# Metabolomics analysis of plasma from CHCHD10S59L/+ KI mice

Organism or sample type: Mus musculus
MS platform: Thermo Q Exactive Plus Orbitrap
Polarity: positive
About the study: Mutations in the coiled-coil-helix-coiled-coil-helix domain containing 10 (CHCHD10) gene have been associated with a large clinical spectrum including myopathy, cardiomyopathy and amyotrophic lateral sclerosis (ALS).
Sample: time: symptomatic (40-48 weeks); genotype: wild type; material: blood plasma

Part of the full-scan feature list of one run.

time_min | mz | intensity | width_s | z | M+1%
16.52 | 60.045 | 4.1e5 | 12 | - | -
16.52 | 470.813 | 4.0e5 | 1 | - | -
16.52 | 128.951 | 3.3e5 | 1 | - | -
16.52 | 186.957 | 3.2e5 | 1 | - | -
16.52 | 453.786 | 3.2e5 | 1 | - | -
16.60 | 74.061 | 4.6e5 | 2 | - | -
16.67 | 74.061 | 5.2e5 | 18 | - | -
16.69 | 494.813 | 5.5e5 | 2 | - | -
16.69 | 471.797 | 3.7e5 | 2 | - | -
16.69 | 470.813 | 2.9e5 | 2 | - | -
16.70 | 303.884 | 5.6e5 | 2 | - | -
16.73 | 60.045 | 4.0e5 | 3 | - | -
16.74 | 494.813 | 9.7e5 | 1 | 1 | 17
16.74 | 303.884 | 9.7e5 | 1 | - | -
16.74 | 104.108 | 8.1e5 | 5 | - | -
16.74 | 471.797 | 6.4e5 | 1 | - | -
16.74 | 470.813 | 5.0e5 | 1 | - | -
16.74 | 186.957 | 4.3e5 | 2 | - | -
16.74 | 453.786 | 3.6e5 | 1 | - | -
16.74 | 512.823 | 3.5e5 | 1 | - | -
16.74 | 488.823 | 2.8e5 | 1 | 1 | 12
16.77 | 124.087 | 2.8e5 | 53 | - | -
16.77 | 60.045 | 4.3e5 | 8 | - | -
16.80 | 470.813 | 4.7e5 | 3 | - | -
16.80 | 453.786 | 3.7e5 | 3 | - | -
16.87 | 303.884 | 1.1e6 | 5 | 1 | 7
16.87 | 494.813 | 7.9e5 | 3 | 1 | 13
16.87 | 471.797 | 5.2e5 | 5 | 1 | 13
16.87 | 186.957 | 5.0e5 | 8 | - | -
16.87 | 128.951 | 4.0e5 | 30 | - | -
16.87 | 169.978 | 3.9e5 | 5 | - | -
16.87 | 141.984 | 3.7e5 | 7 | - | -
16.87 | 158.962 | 3.2e5 | 17 | - | -
16.87 | 223.989 | 4.3e5 | 9 | - | -
16.90 | 70.066 | 3.4e5 | 99 | - | -
16.99 | 139.988 | 1.1e6 | 21 | - | -
16.99 | 184.986 | 1.1e6 | 30 | - | -
16.99 | 141.984 | 4.6e5 | 3 | - | -
16.99 | 186.981 | 4.0e5 | 14 | - | -
16.99 | 116.972 | 3.2e5 | 15 | - | -
17.00 | 74.061 | 5.2e5 | 8 | - | -
17.00 | 175.144 | 3.1e5 | 6 | 1 | 10
17.10 | 141.984 | 3.7e5 | 21 | - | -
17.12 | 74.061 | 5.5e5 | 6 | - | -
17.16 | 184.074 | 4.6e5 | 13 | 1 | 7
17.21 | 74.061 | 5.0e5 | 6 | - | -
17.21 | 336.658 | 3.0e5 | 8 | 2 | 42
17.33 | 74.061 | 4.8e5 | 31 | - | -
17.38 | 303.884 | 5.5e5 | 1 | - | -
17.38 | 494.813 | 3.1e5 | 1 | - | -
17.56 | 361.225 | 4.4e5 | 3 | 2 | 38
17.57 | 303.885 | 6.9e5 | 2 | - | -
17.57 | 186.957 | 3.8e5 | 2 | - | -
17.57 | 158.962 | 3.1e5 | 2 | - | -
17.57 | 128.951 | 2.9e5 | 5 | - | -
17.58 | 184.986 | 1.5e6 | 3 | 1 | 5
17.58 | 140.996 | 5.1e5 | 3 | - | -
17.58 | 226.013 | 2.8e5 | 4 | - | -
17.59 | 139.988 | 1.4e6 | 3 | 1 | 5
17.59 | 116.972 | 6.2e5 | 3 | - | -
17.59 | 143.959 | 6.2e5 | 3 | - | -
17.59 | 161.970 | 3.5e5 | 3 | - | -
17.64 | 124.087 | 3.1e5 | 37 | - | -
17.67 | 72.082 | 4.0e5 | 99 | - | -
17.71 | 139.988 | 4.6e5 | 10 | - | -
17.73 | 315.635 | 5.8e5 | 4 | 2 | 35
17.78 | 308.627 | 4.1e5 | 3 | 2 | 36
17.78 | 170.118 | 4.0e5 | 2 | 1 | 10
17.78 | 296.259 | 3.3e5 | 2 | 1 | 20
17.79 | 325.249 | 4.8e5 | 2 | 1 | 20
17.82 | 74.061 | 3.5e5 | 4 | - | -
17.84 | 146.166 | 3.3e5 | 3 | 1 | 8
17.84 | 125.987 | 9.0e5 | 13 | - | -
17.84 | 143.997 | 2.8e5 | 12 | - | -
17.85 | 167.013 | 9.2e5 | 13 | - | -
17.85 | 83.061 | 4.5e5 | 15 | - | -
17.86 | 439.680 | 4.0e5 | 3 | 2 | 40
17.87 | 84.960 | 5.6e5 | 15 | - | -
17.89 | 74.061 | 3.7e5 | 3 | - | -
17.90 | 242.114 | 3.8e5 | 3 | 1 | 13
17.90 | 132.066 | 2.9e5 | 150 | - | -
17.96 | 119.090 | 8.2e5 | 37 | - | -
17.96 | 296.259 | 5.0e5 | 1 | 1 | 21
17.96 | 74.061 | 4.5e5 | 3 | - | -
17.96 | 114.056 | 3.3e5 | 25 | - | -
17.98 | 74.061 | 4.9e5 | 2 | - | -
18.01 | 170.118 | 5.9e5 | 1 | - | -
18.02 | 104.071 | 3.2e5 | 6 | - | -
18.02 | 74.061 | 4.9e5 | 2 | - | -
18.03 | 60.045 | 6.0e5 | 16 | - | -
18.04 | 114.055 | 3.8e5 | 5 | - | -
18.04 | 276.005 | 2.8e5 | 15 | - | -
18.04 | 102.056 | 8.4e5 | 28 | 1 | 6
18.07 | 84.045 | 3.7e5 | 17 | - | -
18.08 | 74.061 | 5.1e5 | 3 | - | -
18.08 | 132.066 | 4.1e5 | 11 | - | -
18.09 | 70.066 | 2.9e5 | 49 | - | -
18.09 | 72.082 | 2.9e5 | 2 | - | -
18.10 | 73.029 | 2.8e5 | 3 | - | -
18.10 | 74.061 | 5.1e5 | 1 | - | -
18.11 | 225.132 | 2.9e5 | 30 | 1 | 12
18.11 | 83.061 | 2.9e5 | 3 | - | -
18.12 | 224.129 | 2.1e6 | 34 | - | -
18.12 | 132.066 | 3.9e5 | 2 | - | -
18.14 | 60.045 | 5.2e5 | 6 | - | -
18.14 | 84.045 | 4.0e5 | 2 | - | -
18.14 | 74.061 | 4.9e5 | 2 | - | -
18.14 | 104.071 | 3.6e5 | 6 | - | -
18.18 | 84.045 | 4.3e5 | 2 | - | -
18.19 | 60.045 | 4.5e5 | 2 | - | -
18.19 | 74.061 | 5.5e5 | 3 | - | -
18.22 | 104.071 | 3.7e5 | 5 | - | -
18.22 | 178.123 | 2.8e5 | 50 | - | -
18.22 | 114.055 | 4.2e5 | 11 | - | -
18.27 | 151.626 | 3.0e5 | 3 | - | -
18.27 | 104.071 | 3.2e5 | 4 | - | -
18.27 | 72.082 | 2.8e5 | 9 | - | -
18.31 | 74.061 | 5.6e5 | 4 | - | -
18.33 | 74.061 | 4.8e5 | 1 | - | -
18.35 | 74.061 | 5.8e5 | 2 | - | -
18.35 | 88.040 | 3.0e5 | 24 | - | -
18.37 | 60.045 | 5.5e5 | 8 | - | -
18.38 | 72.082 | 2.9e5 | 3 | - | -
18.38 | 73.029 | 2.9e5 | 6 | - | -
18.41 | 126.055 | 3.1e5 | 32 | - | -
18.42 | 74.061 | 5.4e5 | 4 | - | -
18.46 | 74.061 | 5.9e5 | 5 | - | -
18.46 | 132.066 | 5.4e5 | 23 | - | -
18.49 | 88.040 | 3.3e5 | 14 | - | -
18.49 | 84.045 | 4.9e5 | 20 | - | -
18.50 | 73.029 | 2.8e5 | 2 | - | -
18.52 | 72.082 | 3.1e5 | 23 | - | -
18.53 | 60.045 | 6.1e5 | 24 | - | -
18.53 | 84.045 | 5.0e5 | 1 | - | -
18.53 | 74.061 | 5.9e5 | 3 | - | -
18.56 | 73.029 | 3.1e5 | 4 | - | -
18.58 | 170.118 | 3.3e5 | 2 | 1 | 11
18.61 | 74.061 | 5.8e5 | 2 | - | -
18.61 | 81.071 | 3.0e5 | 44 | - | -
18.62 | 132.066 | 6.0e5 | 6 | - | -
18.62 | 104.071 | 4.3e5 | 24 | - | -
18.65 | 122.060 | 4.1e5 | 33 | - | -
18.67 | 141.959 | 3.3e5 | 41 | - | -
18.69 | 122.060 | 4.2e5 | 2 | - | -
18.70 | 73.029 | 3.1e5 | 9 | - | -
18.72 | 74.061 | 6.3e5 | 3 | - | -
18.72 | 132.066 | 6.5e5 | 7 | - | -
18.72 | 84.045 | 5.2e5 | 12 | - | -
18.77 | 132.066 | 6.2e5 | 2 | - | -
18.78 | 88.040 | 3.2e5 | 15 | - | -
18.79 | 81.071 | 3.5e5 | 8 | - | -
18.80 | 141.959 | 3.4e5 | 13 | - | -
18.81 | 74.061 | 6.4e5 | 6 | - | -
18.81 | 73.029 | 3.0e5 | 4 | - | -
18.84 | 72.082 | 3.0e5 | 4 | - | -
18.85 | 104.071 | 4.0e5 | 11 | - | -
18.87 | 84.045 | 5.7e5 | 9 | - | -
18.88 | 73.029 | 3.1e5 | 2 | - | -
18.90 | 114.092 | 6.6e5 | 326 | - | -
18.90 | 84.045 | 5.9e5 | 2 | - | -
18.91 | 136.076 | 3.0e5 | 59 | - | -
18.91 | 72.082 | 2.9e5 | 5 | - | -
18.93 | 73.029 | 3.2e5 | 4 | - | -
18.95 | 122.060 | 5.2e5 | 16 | - | -
18.95 | 84.045 | 4.9e5 | 2 | - | -
18.97 | 141.959 | 3.7e5 | 7 | - | -
18.98 | 81.071 | 3.7e5 | 12 | - | -
18.98 | 84.045 | 5.6e5 | 2 | - | -
